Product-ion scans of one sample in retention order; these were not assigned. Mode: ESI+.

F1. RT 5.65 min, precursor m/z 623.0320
623.032[1000] 620.447[71] 619.441[46] 559.022[37] 558.017[318] 541.007[95] 540.006[825] 478.984[44]
477.992[261] 475.994[139] 455.989[156] 415.973[122] 413.976[131] 393.968[145] 379.173[48] 353.158[36]
351.961[93] 331.954[72] 329.151[38] 323.150[45] 289.947[57] 237.109[62] 223.093[36] 209.079[44]
197.079[38] 181.085[51] 137.057[63] 123.044[55]

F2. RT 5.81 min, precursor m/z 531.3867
531.386[1000] 329.155[44] 327.174[38] 325.164[45] 271.117[48] 267.123[35] 255.120[102] 253.103[42]
237.111[49] 235.128[37] 211.092[35] 209.077[38] 197.078[96] 195.101[48] 193.083[40] 181.082[42]
179.105[38] 169.085[46] 163.076[36] 151.072[56] 138.064[35] 137.059[51] 123.082[71] 123.044[98]
121.065[42] 113.062[62] 109.103[63] 99.080[42]

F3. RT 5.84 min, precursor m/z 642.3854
614.421[374] 392.171[163] 383.116[246] 382.113[1000] 376.176[286] 375.162[199] 374.163[383] 364.104[777]
346.094[202] 336.110[426] 331.155[171] 330.165[165] 329.154[265] 320.114[510] 318.097[247] 309.126[182]
292.119[411] 274.107[328] 257.078[171] 255.124[215] 237.111[214] 231.101[193] 209.081[302] 195.100[202]
193.085[171] 178.087[197] 137.057[269] 123.043[375]

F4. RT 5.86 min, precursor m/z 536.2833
469.330[90] 396.259[57] 395.254[435] 367.261[90] 339.190[70] 322.185[106] 321.182[1000] 317.151[52]
309.168[77] 308.155[84] 307.153[423] 293.187[70] 293.135[66] 265.190[80] 237.112[48] 219.113[47]
151.074[90] 123.045[54]

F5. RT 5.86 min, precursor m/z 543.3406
543.341[1000] 541.328[33] 540.373[29] 487.265[41] 476.300[38] 470.327[35] 408.245[138] 407.242[520]
397.261[31] 396.258[175] 395.252[42] 353.186[30] 323.187[66] 322.185[303] 321.180[161] 279.159[43]
255.126[40] 251.125[31] 237.115[42] 209.080[44] 195.101[50] 181.085[53] 151.074[29] 137.096[30]
137.059[42] 123.076[30] 123.042[88] 97.067[37]

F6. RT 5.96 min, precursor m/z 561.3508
561.354[1000] 559.391[94] 559.320[56] 558.364[64] 389.239[131] 311.152[74] 307.156[47] 293.130[51]
279.163[53] 267.120[77] 256.127[52] 255.122[94] 235.127[47] 223.092[53] 211.097[53] 209.079[114]
197.086[47] 195.097[63] 183.063[55] 169.044[47] 151.071[46] 137.057[46] 123.078[57] 123.042[105]
121.101[73] 115.076[47] 101.060[52] 97.065[64]

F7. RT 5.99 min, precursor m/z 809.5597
809.559[1000] 807.510[25] 491.319[85] 490.312[226] 489.302[113] 488.298[230] 443.223[23] 423.200[22]
345.195[30] 345.147[26] 343.168[32] 341.159[95] 291.158[25] 271.117[25] 269.139[24] 267.122[25]
255.117[45] 251.123[28] 223.096[32] 210.080[25] 209.079[50] 197.077[45] 195.098[25] 183.061[37]
181.084[27] 137.058[94] 123.042[57] 97.066[24]

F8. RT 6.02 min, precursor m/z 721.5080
721.507[1000] 719.414[100] 718.413[133] 415.194[38] 411.199[38] 385.187[45] 379.174[54] 349.202[35]
341.158[50] 323.149[35] 313.161[38] 309.167[40] 295.117[35] 279.119[42] 267.126[75] 255.118[43]
249.112[33] 239.130[33] 237.114[42] 211.095[51] 209.076[66] 197.080[48] 181.086[60] 163.115[33]
137.057[78] 123.082[52] 123.043[75] 97.065[60]

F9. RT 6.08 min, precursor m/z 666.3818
567.312[51] 423.237[94] 408.244[212] 407.241[1000] 309.168[117] 296.156[41] 295.152[229] 280.166[47]
266.150[101] 151.073[87] 138.065[48] 137.058[57] 123.042[72]

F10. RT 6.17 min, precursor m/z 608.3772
608.377[1000] 606.405[29] 605.429[62] 605.270[24] 553.323[36] 552.320[69] 438.267[24] 436.268[52]
407.241[38] 323.145[27] 321.169[26] 307.149[27] 295.148[34] 295.122[25] 255.121[25] 251.128[35]
237.112[40] 221.113[26] 209.081[36] 197.082[26] 195.100[27] 193.081[26] 191.067[31] 181.084[40]
177.092[32] 139.076[27] 137.058[41] 123.041[93]

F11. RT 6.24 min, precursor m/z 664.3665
661.456[87] 565.294[110] 523.334[132] 450.265[76] 449.265[643] 423.236[235] 422.228[76] 421.268[107]
421.220[320] 408.245[158] 407.241[681] 375.193[553] 347.195[226] 310.172[90] 309.168[479] 308.157[188]
307.152[1000] 294.141[192] 293.136[634] 279.158[86] 266.150[288] 209.080[82] 195.099[83] 193.082[104]
179.067[73] 151.074[314] 137.055[122] 123.042[183]

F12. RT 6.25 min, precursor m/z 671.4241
671.424[1000] 615.364[39] 408.244[88] 407.242[372] 361.217[84] 360.215[351] 151.074[17]

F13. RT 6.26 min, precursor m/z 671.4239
671.425[1000] 616.367[23] 615.360[53] 408.244[100] 407.241[463] 361.218[105] 360.216[450] 151.073[23]
123.042[19]

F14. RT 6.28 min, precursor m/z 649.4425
647.433[66] 447.325[57] 445.233[170] 402.246[71] 401.245[238] 389.172[283] 373.248[90] 371.165[69]
361.177[74] 349.197[78] 346.185[217] 345.182[1000] 344.170[63] 343.166[133] 329.156[84] 318.191[169]
318.148[59] 317.187[674] 317.150[252] 303.165[59] 299.175[171] 270.152[101] 255.121[75] 237.107[84]
223.096[66] 197.079[94] 137.059[61] 123.042[108]

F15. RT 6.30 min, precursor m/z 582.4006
378.192[82] 332.188[50] 323.133[119] 322.130[566] 305.121[67] 304.119[397] 302.103[59] 295.137[43]
294.135[264] 278.138[121] 277.128[140] 276.124[808] 266.139[59] 260.129[149] 258.113[163] 248.129[226]
233.137[173] 232.134[1000] 231.121[141] 230.118[770] 220.134[70] 204.139[263] 203.107[79] 202.124[161]
190.124[58] 179.035[46] 169.050[226] 136.076[84]

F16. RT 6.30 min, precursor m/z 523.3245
523.324[1000] 521.310[847] 467.265[56] 465.248[94]

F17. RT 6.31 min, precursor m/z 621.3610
621.361[220] 619.441[272] 619.350[88] 618.369[62] 558.015[314] 541.013[86] 540.005[1000] 478.986[59]
477.990[410] 475.990[145] 455.990[208] 415.976[59] 413.980[99] 393.975[138] 351.961[94] 331.957[94]
329.158[82] 323.144[88] 297.133[55] 289.941[99] 267.942[62] 253.110[70] 209.081[83] 197.080[122]
195.103[57] 193.081[70] 181.086[99] 123.042[137]

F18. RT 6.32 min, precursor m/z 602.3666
602.366[1000] 549.324[9] 548.318[35] 547.304[37] 546.304[120] 528.297[15] 502.312[11] 490.244[12]
472.230[14] 428.241[14] 353.178[10] 279.104[5] 251.109[7] 123.042[7]

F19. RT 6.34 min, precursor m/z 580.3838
376.174[77] 332.188[102] 322.131[79] 320.113[103] 311.148[87] 304.120[93] 302.102[233] 277.127[124]
276.124[636] 275.113[83] 274.108[264] 267.120[98] 258.111[124] 256.098[91] 246.112[79] 237.111[109]
232.135[111] 231.118[193] 230.117[1000] 223.096[87] 209.080[85] 206.080[95] 202.124[85] 197.079[79]
181.082[80] 179.069[108] 137.058[101] 123.042[104]

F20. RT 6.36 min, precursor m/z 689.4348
689.435[1000] 687.444[119] 687.359[118] 686.444[149] 387.199[113] 385.181[186] 381.172[253] 353.177[372]
352.165[108] 351.161[141] 341.161[121] 329.160[245] 325.176[214] 324.122[103] 307.095[216] 279.108[216]
267.119[141] 255.120[185] 253.103[94] 251.106[219] 237.110[159] 223.091[95] 209.077[140] 197.079[256]
195.100[118] 181.084[233] 137.057[241] 123.043[241]

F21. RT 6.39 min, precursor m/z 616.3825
616.382[1000] 563.336[14] 562.334[63] 561.322[32] 560.319[92] 504.255[8] 488.263[7] 486.245[15]
369.172[6] 345.169[6] 336.144[11] 329.156[7] 313.163[6] 311.152[6] 295.152[5] 295.105[5]
290.140[8] 246.148[14] 244.136[8] 237.112[7] 197.078[6] 181.084[7] 123.043[7]

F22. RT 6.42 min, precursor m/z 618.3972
618.398[1000] 616.383[680] 563.338[40] 562.332[78] 560.320[58] 558.013[71] 540.007[180] 477.990[77]
475.990[34] 455.987[34] 393.970[34] 369.171[53] 329.161[43] 295.097[86] 267.110[32] 251.109[28]
197.080[43] 181.084[44] 137.057[39] 123.042[50] 105.034[33]

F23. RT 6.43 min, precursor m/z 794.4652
792.480[162] 695.404[131] 565.332[97] 551.318[159] 536.331[183] 535.321[446] 424.238[114] 423.235[248]
409.240[96] 408.243[251] 407.241[1000] 341.154[99] 309.169[117] 295.153[179] 280.167[101] 279.160[269]
267.123[96] 266.148[227] 255.119[129] 237.110[116] 209.076[108] 197.080[108] 195.098[99] 193.082[148]
177.087[88] 151.074[179] 137.059[138] 123.042[189]

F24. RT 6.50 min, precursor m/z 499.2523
497.237[156] 369.186[175] 325.163[188] 309.169[207] 307.146[231] 295.153[361] 255.122[402] 253.106[219]
251.122[250] 251.092[155] 239.090[180] 237.111[461] 235.135[158] 223.096[225] 209.077[263] 197.080[197]
195.098[229] 181.083[458] 179.111[193] 179.069[396] 163.074[178] 139.112[177] 139.073[254] 137.096[155]
137.058[401] 123.081[162] 123.043[1000] 109.102[154]

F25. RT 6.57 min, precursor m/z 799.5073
799.507[1000] 797.490[25] 744.447[16] 743.442[30] 665.411[17] 664.411[65] 663.408[178] 652.424[15]
578.352[25] 504.276[19] 503.275[14] 488.296[39] 430.204[15] 429.204[12] 407.241[83] 381.185[12]
360.213[22] 329.159[12] 311.147[13] 295.152[16] 280.162[14] 279.157[138] 237.112[12] 197.081[15]
181.085[18] 151.074[13] 137.057[17] 123.042[35]

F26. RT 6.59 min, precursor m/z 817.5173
817.518[1000] 815.494[103] 814.508[67] 501.249[60] 459.213[74] 455.229[69] 443.225[60] 439.235[57]
415.194[56] 403.197[57] 385.181[67] 381.180[67] 329.163[49] 325.165[57] 283.116[54] 269.139[79]
255.122[60] 253.104[64] 237.111[114] 223.097[61] 211.093[50] 209.078[59] 197.079[82] 195.099[88]
181.083[101] 179.066[62] 137.057[112] 123.043[120]

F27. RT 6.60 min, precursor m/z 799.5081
799.509[1000] 664.408[41] 663.408[141] 490.307[24] 489.303[94] 488.300[346] 408.246[98] 407.241[475]
360.217[20] 279.155[33] 219.124[43] 151.073[26]

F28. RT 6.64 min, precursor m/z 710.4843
506.276[103] 450.214[171] 404.206[252] 394.151[334] 387.200[115] 386.197[430] 377.145[180] 376.141[1000]
374.125[135] 366.157[93] 358.203[182] 358.129[235] 349.149[153] 348.145[662] 332.150[214] 331.138[210]
330.135[934] 314.139[205] 312.125[252] 304.155[170] 303.142[121] 302.140[703] 286.144[449] 285.131[136]
284.129[674] 276.160[103] 260.130[119] 256.134[158]

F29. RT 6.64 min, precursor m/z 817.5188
817.519[1000] 763.461[6] 762.454[12] 761.458[27] 733.468[8] 732.463[16] 646.404[8] 645.409[11]
269.135[5] 267.121[7] 255.123[7] 239.090[5] 237.109[7] 197.078[5] 181.084[6] 123.042[12]

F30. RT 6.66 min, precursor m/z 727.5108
676.400[437] 675.389[262] 674.388[1000] 656.382[102] 630.402[64] 618.328[96] 602.326[65] 600.315[91]
556.329[85] 460.264[76] 430.188[54] 394.150[67] 386.195[118] 376.141[157] 374.124[126] 358.202[82]
348.147[69] 330.134[131] 302.140[97] 284.130[115] 279.157[178] 255.123[51] 253.107[69] 237.111[57]
209.081[58] 181.084[76] 137.058[83] 123.042[77]

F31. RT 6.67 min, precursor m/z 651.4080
651.409[1000] 649.393[372] 596.349[20] 595.345[66] 593.330[41] 521.272[16] 279.157[35]

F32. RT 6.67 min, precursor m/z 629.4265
627.379[66] 380.218[70] 379.213[296] 351.217[206] 329.157[72] 323.148[124] 306.143[89] 305.138[432]
295.154[129] 293.066[123] 278.148[198] 277.145[1000] 267.086[80] 263.129[89] 249.149[221] 249.077[220]
231.067[83] 223.096[64] 222.085[62] 221.082[382] 209.078[92] 203.070[652] 197.080[63] 193.085[110]
181.083[77] 175.076[263] 161.060[212] 123.042[120]

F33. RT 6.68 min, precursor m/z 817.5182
817.518[1000] 815.521[32] 814.532[43] 813.528[11] 761.456[26] 645.414[13] 471.223[15] 443.226[11]
408.246[11] 403.196[14] 365.197[13] 311.148[14] 279.167[12] 271.115[11] 267.120[17] 255.121[33]
253.102[14] 251.125[14] 237.112[15] 223.096[20] 209.079[20] 197.081[25] 195.100[21] 193.083[19]
181.084[22] 179.105[12] 137.059[26] 123.042[29]

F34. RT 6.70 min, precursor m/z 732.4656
732.465[1000] 730.451[184] 677.403[21] 676.402[48] 602.329[10] 415.199[13] 411.202[12] 403.195[12]
387.198[17] 381.188[10] 369.190[16] 311.144[11] 269.139[11] 255.120[19] 253.107[11] 237.109[18]
235.131[11] 223.094[17] 211.097[10] 209.078[19] 197.080[15] 195.099[16] 193.083[16] 183.064[15]
181.083[24] 179.068[12] 137.057[28] 123.042[31]

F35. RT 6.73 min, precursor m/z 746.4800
746.480[1000] 744.465[796] 690.418[56] 688.401[50]

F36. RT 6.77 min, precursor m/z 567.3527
391.216[136] 318.142[124] 317.138[451] 307.158[154] 295.152[145] 295.114[123] 290.149[170] 289.144[1000]
275.129[219] 267.125[144] 261.151[273] 261.076[432] 243.065[277] 235.098[135] 233.081[532] 223.093[131]
217.085[133] 216.075[168] 215.071[940] 205.089[194] 197.079[148] 195.101[161] 191.070[125] 187.076[421]
175.075[146] 173.058[131] 159.083[193] 123.041[299]

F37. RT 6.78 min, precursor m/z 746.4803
746.480[762] 744.467[1000] 688.404[51] 664.410[53] 663.411[109] 441.201[40] 425.216[48] 387.201[48]
385.184[41] 353.159[42] 329.159[70] 313.165[41] 311.148[45] 255.122[57] 237.112[53] 209.078[43]
195.101[48] 181.084[45] 137.057[45] 123.042[78]

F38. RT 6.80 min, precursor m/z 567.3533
565.337[230] 323.150[205] 317.139[512] 313.164[194] 311.145[373] 307.154[216] 295.116[236] 289.145[730]
275.130[195] 267.125[218] 266.139[271] 261.149[363] 261.075[383] 243.067[291] 235.129[219] 233.081[370]
216.076[198] 215.072[1000] 211.097[180] 209.079[248] 205.089[207] 197.077[302] 195.099[321] 191.070[384]
187.075[441] 181.085[206] 137.058[212] 123.043[693]

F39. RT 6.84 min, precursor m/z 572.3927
572.400[635] 515.453[251] 502.465[304] 341.159[250] 329.160[700] 325.163[382] 313.163[323] 311.143[342]
295.154[451] 283.118[298] 267.123[448] 255.122[501] 253.144[351] 251.127[388] 237.110[642] 223.094[398]
211.096[495] 209.079[698] 197.079[590] 195.099[282] 193.082[378] 183.065[325] 181.084[835] 179.067[333]
137.058[697] 123.117[507] 123.080[288] 123.042[1000]

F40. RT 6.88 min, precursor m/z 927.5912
927.591[1000] 925.615[15] 706.438[14] 705.429[11] 664.415[18] 663.407[57] 617.383[35] 616.381[145]
535.324[14] 501.225[13] 488.299[27] 421.186[9] 408.241[28] 407.240[130] 360.216[21] 347.209[30]
291.147[15] 280.161[12] 279.158[67] 269.134[8] 266.150[53] 237.108[11] 219.124[70] 181.086[13]
169.083[8] 151.073[38] 123.041[16] 91.039[21]

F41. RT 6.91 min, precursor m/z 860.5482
860.548[1000] 858.534[103] 805.488[14] 804.489[26] 123.041[6]

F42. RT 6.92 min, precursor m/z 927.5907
927.592[1000] 860.547[13] 791.494[11] 664.416[20] 663.406[52] 617.388[45] 616.384[156] 488.296[13]
409.248[12] 408.246[48] 407.241[222] 379.192[13] 360.213[20] 347.208[14] 279.156[62] 267.119[12]
266.151[48] 255.125[14] 237.109[15] 235.135[16] 219.123[37] 211.095[12] 195.102[21] 181.083[14]
166.096[13] 151.074[36] 123.041[21] 91.040[13]

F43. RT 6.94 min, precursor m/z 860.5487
860.549[1000] 858.533[97] 805.489[12] 804.485[28]

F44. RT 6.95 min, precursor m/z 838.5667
634.359[88] 588.353[91] 532.291[99] 515.283[101] 514.280[285] 504.224[225] 476.228[108] 459.219[125]
458.218[422] 449.164[92] 448.161[477] 440.207[176] 430.225[83] 430.150[235] 421.172[90] 420.168[327]
412.211[123] 403.158[218] 402.155[1000] 385.148[122] 384.145[518] 374.161[203] 358.164[75] 357.154[92]
356.150[373] 338.139[190] 328.156[79] 310.145[87]

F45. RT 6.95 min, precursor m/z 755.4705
755.470[1000] 753.455[47] 700.412[15] 699.407[42] 431.204[19] 385.181[11] 377.164[11] 375.146[16]
357.141[12] 347.074[12] 333.129[10] 331.155[14] 329.149[14] 319.081[35] 301.071[13] 295.153[12]
257.082[18] 255.121[16] 255.064[14] 251.127[11] 223.093[20] 209.078[16] 197.079[17] 183.065[11]
181.084[22] 164.080[11] 125.021[13] 123.042[27]

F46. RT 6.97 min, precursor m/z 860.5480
860.548[1000] 858.533[514] 804.484[34]

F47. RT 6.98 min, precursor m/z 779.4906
779.491[1000] 777.476[266] 724.431[12] 723.426[38] 721.414[19]

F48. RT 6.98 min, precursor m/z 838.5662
588.352[424] 560.355[233] 514.280[783] 504.224[233] 487.292[230] 486.285[653] 459.222[266] 458.219[575]
456.201[245] 448.160[255] 440.205[461] 430.217[303] 430.157[205] 412.211[696] 403.162[182] 402.156[783]
400.140[272] 384.218[350] 384.144[390] 382.125[212] 374.159[185] 356.153[508] 339.148[211] 338.139[1000]
310.147[315] 197.079[200] 181.083[283] 123.042[325]

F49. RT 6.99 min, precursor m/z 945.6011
945.601[1000] 943.603[21] 942.611[50] 941.607[44] 890.529[9] 889.543[17] 551.275[8] 517.264[11]
489.228[8] 488.298[13] 471.219[8] 408.246[8] 407.238[40] 369.191[10] 367.177[9] 311.149[9]
309.168[10] 267.122[14] 253.101[10] 237.111[8] 223.092[11] 209.079[8] 197.078[26] 195.099[9]
181.086[11] 151.074[14] 137.056[9] 123.041[21]

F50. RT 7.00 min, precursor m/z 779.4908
779.491[1000] 777.476[653] 723.427[43] 721.414[37]

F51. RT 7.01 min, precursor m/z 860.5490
860.549[1000] 858.537[79] 805.489[9] 804.485[23] 731.419[5] 730.408[9] 527.298[13] 472.241[6]
471.235[13] 441.213[5] 415.177[21] 407.242[6] 403.190[5] 327.142[6] 325.157[6] 311.148[6]
295.152[6] 279.155[5] 269.135[7] 255.121[6] 253.105[10] 237.110[9] 209.082[7] 197.082[5]
195.099[7] 181.084[7] 137.058[13] 123.041[11]

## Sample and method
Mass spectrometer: impact HD
Run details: run type: blank; method: LC-MS/MS, Bruker impact HD
Title: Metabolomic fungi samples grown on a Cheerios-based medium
